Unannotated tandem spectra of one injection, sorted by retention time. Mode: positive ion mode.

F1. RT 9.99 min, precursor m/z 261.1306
80.8684 <7>, 125.0921 <11>, 150.1082 <12>, 151.1088 <8>, 193.0800 <12>, 261.1277 <100>

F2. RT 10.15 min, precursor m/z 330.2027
124.0855 <89>, 165.1136 <31>, 166.1156 <11>, 167.0896 <10>, 172.0916 <9>, 206.1333 <9>, 207.1230 <100>, 208.1247 <10>, 216.8768 <9>, 233.1061 <9>, 272.1576 <9>, 299.9141 <9>, 314.7725 <8>, 330.2062 <21>

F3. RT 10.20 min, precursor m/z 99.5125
87.0047 <12>, 88.0054 <7>, 89.0037 <10>, 97.0097 <100>

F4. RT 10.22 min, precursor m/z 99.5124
87.0055 <7>, 87.9571 <2>, 88.0046 <25>, 89.0038 <4>, 96.0084 <11>, 97.0096 <100>, 98.0072 <14>

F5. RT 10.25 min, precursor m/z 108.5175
77.9969 <23>, 87.0032 <100>, 95.0113 <58>, 96.0096 <88>, 97.0090 <78>, 98.0165 <33>, 105.0163 <30>, 106.0161 <65>, 107.0158 <24>

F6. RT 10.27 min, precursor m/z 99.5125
79.0203 <3>, 87.0043 <78>, 88.0040 <4>, 88.0241 <5>, 88.9992 <2>, 90.9483 <4>, 93.0019 <2>, 96.0092 <96>, 97.0090 <100>, 97.0298 <8>, 98.0113 <4>

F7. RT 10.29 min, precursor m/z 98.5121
78.0025 <8>, 82.9982 <7>, 86.0040 <14>, 87.0033 <100>, 88.9522 <4>, 90.9463 <13>, 93.1087 <3>, 95.0089 <8>, 96.0095 <89>, 96.1048 <3>, 97.0093 <15>

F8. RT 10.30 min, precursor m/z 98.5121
86.0063 <22>, 87.0046 <74>, 87.9692 <4>, 88.0223 <16>, 90.9443 <13>, 95.0112 <27>, 96.0086 <100>, 97.0088 <14>

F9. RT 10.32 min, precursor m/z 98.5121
86.0052 <8>, 87.0037 <44>, 95.0149 <11>, 96.0092 <100>

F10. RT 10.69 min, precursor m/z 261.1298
79.0537 <12>, 118.9203 <12>, 159.0748 <13>, 170.9935 <7>, 175.9763 <10>, 181.9052 <6>, 199.8795 <7>, 205.0022 <8>, 219.9340 <9>, 221.0347 <13>, 231.8916 <9>, 236.9399 <11>, 251.8886 <14>, 261.1306 <100>

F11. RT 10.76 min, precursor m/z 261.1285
145.0031 <9>, 149.1229 <12>, 153.0834 <15>, 165.9384 <12>, 199.1674 <13>, 204.9421 <9>, 214.9297 <11>, 217.9194 <22>, 219.9487 <10>, 227.9194 <14>, 231.8986 <11>, 244.1730 <11>, 256.8744 <9>, 261.1303 <100>

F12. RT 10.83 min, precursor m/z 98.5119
86.0071 <13>, 87.0046 <82>, 88.0063 <13>, 88.9513 <11>, 90.9483 <8>, 95.0118 <35>, 96.0088 <100>

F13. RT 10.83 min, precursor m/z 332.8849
165.9720 <70>, 175.8855 <54>, 180.0226 <54>, 180.8892 <67>, 181.0302 <62>, 183.9458 <55>, 200.8734 <72>, 215.8970 <84>, 219.8729 <93>, 226.8971 <52>, 254.8961 <64>, 282.8778 <100>, 293.3547 <54>, 331.2020 <71>

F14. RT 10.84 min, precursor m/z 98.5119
82.9923 <11>, 86.0063 <30>, 87.0035 <100>, 87.1187 <5>, 90.9482 <9>, 95.0084 <27>, 96.0081 <67>

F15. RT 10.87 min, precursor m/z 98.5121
84.0019 <9>, 86.0067 <11>, 87.0040 <70>, 87.0720 <8>, 90.9459 <8>, 95.0113 <16>, 96.0088 <100>, 97.0105 <8>

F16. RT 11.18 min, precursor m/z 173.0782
90.9007 <17>, 108.9103 <13>, 117.9801 <15>, 126.9957 <14>, 131.9289 <35>, 132.0086 <16>, 148.9764 <49>, 149.9416 <100>, 150.0151 <60>, 153.9583 <15>, 155.9724 <13>, 167.9487 <32>, 167.9743 <12>, 173.0751 <80>

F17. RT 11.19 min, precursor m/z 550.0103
113.9634 <30>, 115.9570 <40>, 133.9702 <100>, 151.9777 <49>, 153.0004 <18>, 202.9617 <18>, 207.9679 <21>, 247.9396 <50>, 319.9461 <24>, 421.7435 <18>, 433.9679 <18>, 441.7095 <25>, 484.2533 <19>, 526.9914 <82>

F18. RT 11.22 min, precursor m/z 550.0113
115.9607 <22>, 133.9706 <100>, 151.9811 <23>, 247.9265 <14>, 320.9180 <14>, 358.8649 <8>, 363.2115 <8>, 420.7720 <8>, 463.5125 <11>, 480.9898 <9>, 526.4976 <10>, 526.9966 <38>, 527.4902 <21>, 527.9868 <12>

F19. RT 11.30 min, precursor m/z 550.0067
90.9500 <19>, 115.9580 <79>, 133.9710 <71>, 134.9766 <24>, 151.9822 <100>, 189.0251 <19>, 227.1723 <20>, 247.9329 <35>, 285.8469 <21>, 301.8365 <22>, 434.0852 <23>, 472.9799 <19>, 526.9922 <63>, 527.4930 <24>

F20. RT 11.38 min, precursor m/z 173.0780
90.8999 <7>, 113.9376 <5>, 125.9537 <6>, 131.9283 <14>, 149.9402 <28>, 150.0106 <9>, 150.0513 <7>, 167.9543 <8>, 173.0761 <100>

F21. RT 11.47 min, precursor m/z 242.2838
85.0972 <16>, 95.0842 <17>, 107.0321 <18>, 126.9503 <16>, 219.1907 <12>, 223.1290 <15>, 242.2805 <100>

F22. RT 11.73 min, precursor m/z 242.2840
85.1017 <12>, 242.2832 <100>

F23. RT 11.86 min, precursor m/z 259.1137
101.0461 <13>, 173.0785 <13>, 173.1091 <10>, 177.1450 <13>, 184.1677 <7>, 259.1146 <100>

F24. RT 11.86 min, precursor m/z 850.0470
117.0931 <18>, 175.9908 <12>, 185.9483 <11>, 210.9218 <10>, 233.1734 <12>, 245.9374 <25>, 248.9157 <10>, 299.2639 <12>, 675.9675 <18>, 675.9981 <16>, 693.9984 <10>, 808.0001 <100>, 809.0084 <22>, 810.0004 <9>

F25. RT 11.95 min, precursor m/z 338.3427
95.0855 <14>, 99.0794 <13>, 100.0743 <10>, 175.9622 <14>, 181.1575 <15>, 184.1713 <9>, 192.1530 <8>, 195.0648 <10>, 202.8577 <17>, 223.8878 <15>, 303.2960 <9>, 311.3038 <13>, 321.3129 <23>, 338.3446 <100>

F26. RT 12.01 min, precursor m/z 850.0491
232.9171 <9>, 234.9659 <9>, 243.9367 <8>, 245.9366 <19>, 246.9096 <7>, 299.2570 <7>, 339.9437 <10>, 359.9445 <8>, 533.2423 <6>, 543.9671 <13>, 675.9856 <31>, 808.0014 <100>, 808.9965 <24>, 850.0512 <6>

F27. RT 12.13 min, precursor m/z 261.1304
253.9494 <10>, 254.8918 <8>, 259.1106 <6>, 261.1321 <100>

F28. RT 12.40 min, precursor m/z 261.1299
198.2269 <12>, 208.8806 <6>, 248.8999 <11>, 259.1093 <9>, 259.3163 <13>, 261.1270 <100>

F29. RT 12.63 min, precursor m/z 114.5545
91.2568 <23>, 91.2762 <100>, 91.3125 <51>, 91.3283 <22>, 99.3665 <28>, 101.3662 <16>, 102.3933 <30>, 109.3098 <28>, 109.3636 <40>

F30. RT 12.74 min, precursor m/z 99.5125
74.9377 <6>, 87.0043 <100>, 87.0481 <4>, 87.9667 <6>, 88.0016 <15>, 88.0229 <9>, 90.9482 <9>, 92.9492 <8>, 96.0092 <83>, 96.9673 <5>, 97.0099 <82>, 97.9932 <6>

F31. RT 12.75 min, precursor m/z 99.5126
82.9918 <3>, 87.0041 <67>, 87.0659 <2>, 88.0051 <15>, 94.9423 <4>, 96.0089 <100>, 97.0094 <97>, 97.8715 <4>, 98.0078 <14>

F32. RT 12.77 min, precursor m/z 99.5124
74.9366 <3>, 78.9995 <7>, 86.9417 <4>, 87.0038 <63>, 88.0037 <23>, 89.0021 <4>, 90.9456 <3>, 93.9846 <3>, 93.9975 <3>, 96.0099 <74>, 97.0093 <100>, 97.9054 <3>, 98.0081 <16>

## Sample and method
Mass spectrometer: maXis
Run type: blank
Method: RP C18 LC-MS/MS positive, maXis qTOF
Project: AMG 500 antibiotics 09222016
